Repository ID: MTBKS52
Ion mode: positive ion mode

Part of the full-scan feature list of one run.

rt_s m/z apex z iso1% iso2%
1043 147.937 1.4e1 - - -
1043 733.735 1.1e1 - - -
1044 524.522 4.6e1 - - -
1044 959.590 4.3e1 - - -
1044 553.552 4.3e1 - - -
1044 546.508 3.3e1 - - -
1044 399.315 2.8e1 - - -
1044 557.474 2.5e1 - - -
1044 519.472 2.3e1 - - -
1044 518.470 2.0e1 - - -
1044 685.645 1.9e1 - - -
1044 619.605 4.9e1 - - -
1044 526.532 4.8e1 - - -
1044 688.663 4.5e1 - - -
1044 763.522 4.2e1 - - -
1044 508.493 4.1e1 - - -
1044 665.670 3.4e1 - - -
1044 561.509 3.4e1 - - -
1044 556.585 3.3e1 - - -
1044 583.607 3.0e1 - - -
1044 677.684 2.5e1 - - -
1044 415.298 2.2e1 - - -
1044 893.498 2.0e1 - - -
1044 686.437 1.8e1 - - -
1044 827.398 9.1e0 - - -
1045 588.558 4.2e1 - - -
1045 641.571 3.5e1 - - -
1045 532.493 3.0e1 - - -
1045 495.468 1.5e1 - - -
1045 630.604 5.0e1 - - -
1045 603.570 4.6e1 - - -
1045 656.615 3.4e1 - - -
1045 686.662 3.1e1 - - -
1045 520.484 3.0e1 - - -
1046 639.676 2.8e1 - - -
1046 217.112 2.5e1 - - -
1046 401.293 3.9e1 - - -
1046 905.528 3.7e1 - - -
1046 710.670 3.0e1 - - -
1046 525.526 2.5e1 - - -
1046 273.175 2.2e1 - - -
1046 542.451 1.8e1 - - -
1047 664.683 4.4e1 - - -
1047 726.668 2.7e1 - - -
1047 933.502 2.5e1 - - -
1047 655.585 2.1e1 - - -
1047 102.095 2.0e1 - - -
1047 781.531 4.4e1 - - -
1047 595.481 3.0e1 - - -
1047 846.555 3.0e1 - - -
1047 633.414 2.9e1 - - -
1048 776.530 4.5e1 - - -
1048 774.500 4.4e1 - - -
1048 720.466 3.5e1 - - -
1048 625.332 2.8e1 - - -
1048 112.087 2.6e1 - - -
1048 730.697 3.4e1 - - -
1048 584.512 2.5e1 - - -
1049 624.647 5.0e1 - - -
1049 694.680 3.9e1 - - -
1049 659.620 3.5e1 - - -
1049 684.620 5.0e1 - - -
1049 522.503 4.2e1 - - -
1049 385.297 3.1e1 - - -
1049 558.483 3.0e1 - - -
1049 339.353 2.8e1 - - -
1049 583.599 2.6e1 - - -
1049 535.493 2.1e1 - - -
1050 609.623 4.9e1 - - -
1050 510.504 3.9e1 - - -
1050 642.601 3.8e1 - - -
1050 685.461 3.4e1 - - -
1050 698.647 3.2e1 - - -
1050 546.493 2.6e1 - - -
1050 533.477 2.6e1 - - -
1050 331.211 1.7e1 - - -
1050 591.556 4.8e1 - - -
1050 563.536 3.8e1 - - -
1050 561.520 3.6e1 - - -
1050 612.627 2.6e1 - - -
1050 498.512 2.5e1 - - -
1050 542.573 2.0e1 - - -
1050 493.448 1.8e1 - - -
1050 761.630 1.6e1 - - -
1051 629.581 4.5e1 - - -
1051 357.263 4.4e1 - - -
1051 694.512 2.2e1 - - -
1051 490.448 1.5e1 - - -
1051 536.520 5.1e1 1 56 -
1051 616.573 4.8e1 - - -
1051 674.663 4.5e1 - - -
1051 573.507 3.1e1 - - -
1051 720.721 3.0e1 - - -
1051 570.486 3.0e1 - - -
1051 718.717 2.9e1 - - -
1051 149.935 1.3e1 - - -
1052 549.511 4.3e1 - - -
1052 603.554 4.1e1 - - -
1052 584.610 3.5e1 - - -
1052 443.327 3.0e1 - - -
1052 708.522 2.6e1 - - -
1052 571.483 2.2e1 - - -
1052 492.456 1.6e1 - - -
1052 555.457 1.5e1 - - -
1052 124.088 1.5e1 - - -
1052 136.025 1.5e1 - - -
1052 790.599 1.3e1 - - -
1052 574.540 4.7e1 - - -
1052 670.622 4.2e1 - - -
1052 565.554 4.2e1 - - -
1052 700.679 3.1e1 - - -
1052 961.600 2.8e1 - - -
1052 712.650 2.3e1 - - -
1053 581.584 4.5e1 - - -
1053 704.691 4.0e1 - - -
1053 587.520 3.8e1 - - -
1053 663.463 2.9e1 - - -
1053 406.333 2.5e1 - - -
1053 714.703 2.5e1 - - -
1053 523.508 2.4e1 - - -
1053 570.596 2.4e1 - - -
1053 514.544 1.8e1 - - -
1053 527.528 1.8e1 - - -
1053 690.694 4.5e1 - - -
1053 589.544 4.4e1 - - -
1053 537.515 3.6e1 - - -
1053 508.493 3.1e1 - - -
1053 597.624 3.0e1 - - -
1053 573.518 3.0e1 - - -
1053 655.597 2.9e1 - - -
1053 528.554 2.5e1 - - -
1053 500.518 1.4e1 - - -
1053 723.750 1.3e1 - - -
1054 525.517 3.2e1 - - -
1054 612.549 2.5e1 - - -
1054 102.091 2.0e1 - - -
1054 371.276 1.9e1 - - -
1054 501.397 1.6e1 - - -
1054 586.530 3.4e1 - - -
1054 615.570 3.0e1 - - -
1054 112.092 2.7e1 - - -
1054 744.719 2.4e1 - - -
1054 273.173 2.2e1 - - -
1054 100.113 1.7e1 - - -
1054 341.273 1.7e1 - - -
1054 170.104 1.3e1 - - -
1054 777.649 1.1e1 - - -
1054 831.676 8.3e0 - - -
1055 217.109 3.1e1 - - -
1055 675.663 2.5e1 - - -
1055 542.557 2.3e1 - - -
1055 597.500 2.1e1 - - -
1055 505.453 1.8e1 - - -
1055 511.500 1.7e1 - - -
1055 601.540 4.4e1 - - -
1055 102.130 3.7e1 - - -
1055 385.294 2.8e1 - - -
1055 567.464 1.4e1 - - -
1055 734.559 1.2e1 - - -
1056 615.558 4.7e1 - - -
1056 678.694 3.8e1 - - -
1056 959.576 3.1e1 - - -
1056 961.603 3.1e1 - - -
1056 401.297 4.4e1 - - -
1056 587.523 3.7e1 - - -
1056 129.992 3.5e1 - - -
1056 539.535 3.4e1 - - -
1056 764.551 3.2e1 - - -
1056 145.986 2.9e1 - - -
1056 547.490 2.8e1 - - -
1056 719.707 2.6e1 - - -
1056 489.346 2.4e1 - - -
1056 555.571 2.4e1 - - -
1056 304.982 2.3e1 - - -
1056 478.441 1.3e1 - - -
1057 683.624 2.1e1 - - -
1057 511.505 1.9e1 - - -
1057 498.907 1.8e1 - - -
1057 413.276 3.7e1 - - -
1057 559.495 3.3e1 - - -
1057 667.597 2.9e1 - - -
1057 544.479 1.9e1 - - -
1057 135.007 1.9e1 - - -
1058 430.924 3.8e1 - - -
1058 597.607 3.1e1 - - -
1058 686.671 3.0e1 - - -
1058 703.571 2.5e1 - - -
1058 774.792 1.2e1 - - -
1058 508.946 1.0e1 - - -
1058 588.550 4.6e1 - - -
1058 631.599 4.1e1 - - -
1058 547.504 3.9e1 - - -
1058 643.595 3.8e1 - - -
1058 510.495 2.8e1 - - -
1058 366.319 1.3e1 - - -
1058 530.838 9.1e0 - - -
1059 654.597 4.6e1 - - -
1059 469.931 2.4e1 - - -
1059 528.562 2.1e1 - - -
1059 757.721 1.9e1 - - -
